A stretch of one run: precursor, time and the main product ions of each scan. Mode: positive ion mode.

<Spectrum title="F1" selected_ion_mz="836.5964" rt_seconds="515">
<mz_values>86.0971 184.0730 185.0751 204.0867 399.0004 537.3948 782.5703 832.7083 834.5534 836.6052</mz_values>
<intensity_values>94 1000 185 147 93 96 109 108 92 103</intensity_values>
</Spectrum>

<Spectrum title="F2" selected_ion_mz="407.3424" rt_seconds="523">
<mz_values>124.9988 184.0730 195.0868 210.1178 244.1161 264.2704 265.2733 271.9897 323.0127 407.3397</mz_values>
<intensity_values>129 334 157 135 110 306 107 115 128 1000</intensity_values>
</Spectrum>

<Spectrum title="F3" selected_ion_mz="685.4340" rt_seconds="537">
<mz_values>104.1092 109.1036 111.0830 184.0726 272.2614 333.1983 547.4626 548.4759 549.4888 685.4333</mz_values>
<intensity_values>73 78 77 276 74 74 110 103 81 1000</intensity_values>
</Spectrum>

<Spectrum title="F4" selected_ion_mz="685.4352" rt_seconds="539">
<mz_values>155.1244 184.0748 185.0642 271.9799 333.2171 439.2043 531.3347 547.4769 621.4010 685.4379</mz_values>
<intensity_values>71 167 66 58 61 66 62 80 58 1000</intensity_values>
</Spectrum>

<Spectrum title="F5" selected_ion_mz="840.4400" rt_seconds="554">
<mz_values>146.9809 184.0729 185.0714 264.2678 466.1388 577.5193 578.5226 643.6066 741.5498 779.3814</mz_values>
<intensity_values>166 1000 181 214 297 194 144 142 179 164</intensity_values>
</Spectrum>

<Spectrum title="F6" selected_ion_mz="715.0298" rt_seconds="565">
<mz_values>175.1314 184.0726 186.1226 282.2812 311.2566 480.3145 575.5014 576.5112 577.5183 578.5208</mz_values>
<intensity_values>28 100 17 19 20 20 101 44 1000 129</intensity_values>
</Spectrum>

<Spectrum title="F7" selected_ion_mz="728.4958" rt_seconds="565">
<mz_values>184.0724 589.5242 590.5277 591.5316 592.5400 685.4368 686.4364 687.4319 726.5087 728.4957</mz_values>
<intensity_values>369 548 234 1000 246 887 405 172 164 203</intensity_values>
</Spectrum>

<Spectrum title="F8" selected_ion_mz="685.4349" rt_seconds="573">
<mz_values>171.1169 183.1745 184.0753 212.1709 229.1738 247.0350 291.2043 547.4671 671.5396 685.4340</mz_values>
<intensity_values>100 111 100 96 97 94 97 185 99 1000</intensity_values>
</Spectrum>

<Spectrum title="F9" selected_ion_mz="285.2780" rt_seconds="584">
<mz_values>109.0995 130.0665 147.0672 174.0501 175.0634 184.0739 186.0544 187.0596 188.0698 268.1704</mz_values>
<intensity_values>271 404 377 370 1000 271 908 380 284 271</intensity_values>
</Spectrum>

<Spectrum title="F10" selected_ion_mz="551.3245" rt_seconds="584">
<mz_values>196.9233 264.2696 265.2698 278.2804 283.2787 297.2835 298.3475 366.0734 389.2177 551.3249</mz_values>
<intensity_values>115 610 172 195 111 113 170 115 111 1000</intensity_values>
</Spectrum>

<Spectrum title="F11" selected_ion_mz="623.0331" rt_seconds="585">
<mz_values>153.0514 157.1212 264.2655 282.2838 477.9879 604.6011 620.3737 620.5844 621.4195 623.0308</mz_values>
<intensity_values>189 184 1000 476 261 256 202 179 177 915</intensity_values>
</Spectrum>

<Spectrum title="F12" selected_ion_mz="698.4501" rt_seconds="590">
<mz_values>87.0447 139.0709 200.1239 203.1294 229.1397 258.1611 319.2087 603.5303 695.6241 698.4492</mz_values>
<intensity_values>677 338 425 279 350 338 413 329 296 1000</intensity_values>
</Spectrum>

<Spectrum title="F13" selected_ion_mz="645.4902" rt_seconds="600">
<mz_values>95.0862 190.9031 249.2520 264.2652 265.2658 279.1802 282.2796 564.1201 643.5226 645.4908</mz_values>
<intensity_values>97 95 85 487 94 95 188 90 89 1000</intensity_values>
</Spectrum>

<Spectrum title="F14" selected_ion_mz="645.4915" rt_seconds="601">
<mz_values>89.0614 193.0901 262.2488 264.2665 265.2704 282.2790 412.8741 562.5159 623.9120 645.4907</mz_values>
<intensity_values>160 163 165 941 151 193 158 151 260 1000</intensity_values>
</Spectrum>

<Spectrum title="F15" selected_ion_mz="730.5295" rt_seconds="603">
<mz_values>109.1038 184.0739 265.2523 277.2160 313.2687 589.5129 590.5231 591.5379 592.5366 727.4721</mz_values>
<intensity_values>56 1000 65 59 47 235 90 269 109 154</intensity_values>
</Spectrum>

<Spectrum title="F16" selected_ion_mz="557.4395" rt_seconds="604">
<mz_values>93.0695 127.8688 166.0916 184.0851 209.1503 353.9859 429.3044 438.4009 555.3936 557.4385</mz_values>
<intensity_values>99 96 110 103 96 101 122 110 99 1000</intensity_values>
</Spectrum>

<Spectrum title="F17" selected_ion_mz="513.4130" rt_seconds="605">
<mz_values>107.0888 149.0233 255.2252 256.2616 283.2695 285.2647 396.3452 416.1483 426.7969 513.4118</mz_values>
<intensity_values>78 66 80 130 94 67 73 63 68 1000</intensity_values>
</Spectrum>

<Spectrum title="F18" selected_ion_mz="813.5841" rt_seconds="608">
<mz_values>117.0895 175.1335 184.0750 185.0788 215.1470 233.1758 244.1650 577.5252 796.6568 811.6064</mz_values>
<intensity_values>294 255 1000 225 275 231 160 174 172 231</intensity_values>
</Spectrum>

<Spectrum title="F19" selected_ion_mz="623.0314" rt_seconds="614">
<mz_values>264.2674 265.2714 282.2801 477.9909 540.0159 619.3710 619.6019 620.3577 620.3993 623.0338</mz_values>
<intensity_values>1000 370 190 293 345 213 177 192 182 425</intensity_values>
</Spectrum>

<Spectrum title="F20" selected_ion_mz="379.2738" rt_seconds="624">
<mz_values>124.1114 169.0757 183.0562 193.0764 211.0846 224.0933 249.1329 318.2007 362.2806 379.2732</mz_values>
<intensity_values>141 134 203 162 221 201 130 141 193 1000</intensity_values>
</Spectrum>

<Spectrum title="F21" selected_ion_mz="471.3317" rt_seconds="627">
<mz_values>120.0784 153.0421 161.1312 166.0865 212.2437 217.1925 399.1486 469.3015 469.3460 471.3250</mz_values>
<intensity_values>143 121 114 123 132 136 119 112 147 1000</intensity_values>
</Spectrum>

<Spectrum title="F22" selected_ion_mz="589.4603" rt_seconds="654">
<mz_values>109.0995 309.3237 345.1511 349.3628 363.1432 479.2019 506.3466 563.3596 587.5458 587.6154</mz_values>
<intensity_values>135 144 137 137 153 135 153 144 1000 176</intensity_values>
</Spectrum>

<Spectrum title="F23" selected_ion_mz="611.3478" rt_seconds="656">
<mz_values>87.0482 264.2091 281.2933 282.2757 313.1783 313.2663 314.1834 553.3855 608.5596 609.3365</mz_values>
<intensity_values>333 161 174 308 1000 152 150 279 176 373</intensity_values>
</Spectrum>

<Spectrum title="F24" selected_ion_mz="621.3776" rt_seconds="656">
<mz_values>252.2698 263.1953 264.2674 313.1823 315.1761 362.3030 475.9937 553.3864 618.6058 619.3663</mz_values>
<intensity_values>326 290 824 728 434 344 276 591 294 1000</intensity_values>
</Spectrum>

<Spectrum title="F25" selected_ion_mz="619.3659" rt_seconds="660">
<mz_values>262.2534 264.2689 280.2643 282.2781 362.3100 411.9985 477.9245 540.0114 616.5624 619.3682</mz_values>
<intensity_values>233 227 179 177 289 160 162 347 272 1000</intensity_values>
</Spectrum>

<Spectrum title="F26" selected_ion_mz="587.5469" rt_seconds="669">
<mz_values>206.1454 217.0224 218.1366 229.1468 245.0770 446.9790 462.0059 571.2389 585.6213 587.5499</mz_values>
<intensity_values>110 119 97 125 97 97 92 108 114 1000</intensity_values>
</Spectrum>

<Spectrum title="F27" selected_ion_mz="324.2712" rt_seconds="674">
<mz_values>100.0040 100.0179 112.0196 112.9791 161.0830 190.0527 214.0747 279.1305 282.1843 324.2694</mz_values>
<intensity_values>121 115 183 102 97 164 93 97 92 1000</intensity_values>
</Spectrum>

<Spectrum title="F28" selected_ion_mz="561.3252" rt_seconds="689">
<mz_values>101.0721 158.9704 282.2742 346.2671 444.3301 515.3098 558.4876 559.3827 559.5147 561.3225</mz_values>
<intensity_values>169 167 262 164 190 188 185 513 468 1000</intensity_values>
</Spectrum>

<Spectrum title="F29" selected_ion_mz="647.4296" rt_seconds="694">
<mz_values>123.1211 125.1254 158.9655 179.0652 184.8921 239.1596 262.2565 264.2687 645.5529 647.4392</mz_values>
<intensity_values>123 134 151 130 119 130 287 1000 129 220</intensity_values>
</Spectrum>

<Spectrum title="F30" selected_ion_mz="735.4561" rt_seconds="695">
<mz_values>121.1004 184.0733 185.9914 211.1386 250.0876 590.5219 695.4623 731.5678 732.9263 735.4518</mz_values>
<intensity_values>182 1000 184 179 168 163 182 165 176 396</intensity_values>
</Spectrum>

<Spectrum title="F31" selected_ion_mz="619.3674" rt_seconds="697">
<mz_values>115.0786 243.9369 252.2716 264.2672 282.2757 331.9566 477.9820 539.9988 616.5316 619.3705</mz_values>
<intensity_values>141 154 203 203 261 244 169 179 146 1000</intensity_values>
</Spectrum>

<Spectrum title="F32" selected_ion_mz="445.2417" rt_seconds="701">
<mz_values>82.9438 82.9909 201.0314 277.2206 312.1307 341.1979 342.1922 399.2340 443.2919 445.2404</mz_values>
<intensity_values>138 157 145 138 155 186 152 202 138 1000</intensity_values>
</Spectrum>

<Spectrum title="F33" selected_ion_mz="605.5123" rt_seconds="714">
<mz_values>87.0470 163.0748 263.1641 310.2971 326.2976 356.1024 369.3870 412.3537 603.4028 605.5065</mz_values>
<intensity_values>147 133 147 154 136 152 152 163 1000 393</intensity_values>
</Spectrum>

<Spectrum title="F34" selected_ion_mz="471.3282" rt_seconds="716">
<mz_values>189.0347 190.1213 199.0860 211.1469 363.7843 403.3650 429.2426 469.2249 469.3764 471.3297</mz_values>
<intensity_values>115 134 103 93 111 95 125 97 152 1000</intensity_values>
</Spectrum>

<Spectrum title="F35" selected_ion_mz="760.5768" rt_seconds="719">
<mz_values>184.0735 185.9824 206.1445 345.9741 417.2381 431.0901 485.2900 503.1159 698.4540 760.5841</mz_values>
<intensity_values>1000 99 129 99 97 111 107 101 97 109</intensity_values>
</Spectrum>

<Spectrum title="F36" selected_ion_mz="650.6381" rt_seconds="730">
<mz_values>108.0801 264.2687 265.2711 280.2629 282.2811 647.4299 647.6286 647.9287 648.4356 648.7436</mz_values>
<intensity_values>117 1000 473 134 278 177 115 131 125 111</intensity_values>
</Spectrum>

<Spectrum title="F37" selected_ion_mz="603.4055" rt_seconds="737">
<mz_values>83.0831 96.9246 177.1098 208.1016 216.9221 352.7964 421.2437 466.0037 601.5055 603.4063</mz_values>
<intensity_values>147 141 122 134 122 122 147 122 131 1000</intensity_values>
</Spectrum>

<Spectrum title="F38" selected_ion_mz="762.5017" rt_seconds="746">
<mz_values>117.0916 164.0103 173.1514 184.0730 185.0763 187.0857 242.9315 480.2567 723.5013 762.4987</mz_values>
<intensity_values>105 89 76 1000 82 105 78 86 94 220</intensity_values>
</Spectrum>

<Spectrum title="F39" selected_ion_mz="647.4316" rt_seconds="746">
<mz_values>90.9758 193.0793 254.2514 264.2680 265.2685 282.2764 283.2875 591.3848 630.6177 631.6015</mz_values>
<intensity_values>115 154 132 1000 204 390 156 117 212 152</intensity_values>
</Spectrum>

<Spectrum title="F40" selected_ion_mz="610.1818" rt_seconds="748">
<mz_values>80.9517 221.0838 239.0944 285.0096 299.0591 355.0653 356.0711 357.0692 415.0338 419.9963</mz_values>
<intensity_values>308 337 333 376 279 1000 285 360 274 261</intensity_values>
</Spectrum>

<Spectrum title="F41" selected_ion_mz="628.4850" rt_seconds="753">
<mz_values>87.0410 228.0549 242.2757 281.9327 390.3668 391.0072 444.4214 512.4196 560.4996 561.5021</mz_values>
<intensity_values>101 101 95 116 90 90 111 90 1000 651</intensity_values>
</Spectrum>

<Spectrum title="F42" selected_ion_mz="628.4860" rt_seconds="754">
<mz_values>157.1249 240.1193 266.1849 300.3105 553.8544 560.5002 561.5055 562.5062 585.3917 626.5854</mz_values>
<intensity_values>75 77 83 71 74 1000 263 116 88 79</intensity_values>
</Spectrum>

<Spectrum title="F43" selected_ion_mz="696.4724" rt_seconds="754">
<mz_values>127.1546 162.9956 255.1515 502.5685 538.6046 560.4993 561.5057 562.5100 579.5148 693.4630</mz_values>
<intensity_values>132 132 138 132 132 1000 332 200 143 127</intensity_values>
</Spectrum>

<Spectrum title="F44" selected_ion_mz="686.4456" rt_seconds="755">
<mz_values>87.0448 203.0994 265.1869 319.2468 319.9931 378.1826 560.5013 561.4976 562.4988 683.5395</mz_values>
<intensity_values>157 138 148 146 138 134 1000 475 148 148</intensity_values>
</Spectrum>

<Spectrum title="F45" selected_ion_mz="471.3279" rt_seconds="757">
<mz_values>156.8347 175.0341 212.2343 287.1642 302.0010 318.7996 405.9473 468.0920 469.3229 471.3301</mz_values>
<intensity_values>108 96 158 141 98 130 103 106 146 1000</intensity_values>
</Spectrum>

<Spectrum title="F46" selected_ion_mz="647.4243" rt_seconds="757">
<mz_values>117.0956 262.2505 264.1425 264.2664 265.2708 282.2768 335.6812 560.5025 645.3420 647.4302</mz_values>
<intensity_values>139 209 135 1000 199 225 167 205 143 183</intensity_values>
</Spectrum>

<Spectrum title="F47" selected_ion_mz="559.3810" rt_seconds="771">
<mz_values>110.0361 135.1238 256.0422 399.2322 465.2375 487.0237 503.3815 513.3718 515.3138 559.3831</mz_values>
<intensity_values>176 220 186 166 189 213 162 199 274 1000</intensity_values>
</Spectrum>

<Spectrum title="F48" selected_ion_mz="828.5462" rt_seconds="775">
<mz_values>145.0872 162.1059 164.1148 165.1133 166.0966 169.1064 175.1374 242.2939 544.8881 607.4434</mz_values>
<intensity_values>81 79 145 265 1000 84 87 81 81 82</intensity_values>
</Spectrum>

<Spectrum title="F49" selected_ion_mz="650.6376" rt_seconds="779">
<mz_values>189.0529 253.2115 264.2663 264.3161 265.2700 280.2995 282.2749 283.2746 647.6199 648.4631</mz_values>
<intensity_values>110 80 1000 95 293 80 369 114 85 86</intensity_values>
</Spectrum>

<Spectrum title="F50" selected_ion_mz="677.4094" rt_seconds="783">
<mz_values>439.1991 495.2654 496.2701 551.3282 552.3303 607.3909 608.3912 632.4062 663.4537 677.4078</mz_values>
<intensity_values>119 435 139 1000 166 711 427 78 365 125</intensity_values>
</Spectrum>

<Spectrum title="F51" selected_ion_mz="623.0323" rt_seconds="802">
<mz_values>116.9796 264.8799 394.9846 408.6878 456.9836 475.9860 477.9865 540.0057 558.0230 623.0389</mz_values>
<intensity_values>237 230 247 276 276 251 477 1000 355 871</intensity_values>
</Spectrum>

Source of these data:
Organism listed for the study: Homo sapiens
Instrument: maXis
Preparation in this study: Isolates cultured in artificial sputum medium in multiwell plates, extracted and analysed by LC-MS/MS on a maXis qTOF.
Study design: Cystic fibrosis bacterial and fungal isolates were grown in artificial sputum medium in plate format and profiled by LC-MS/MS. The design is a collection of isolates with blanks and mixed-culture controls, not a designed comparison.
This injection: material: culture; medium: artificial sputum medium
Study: CF Strains ASM Media
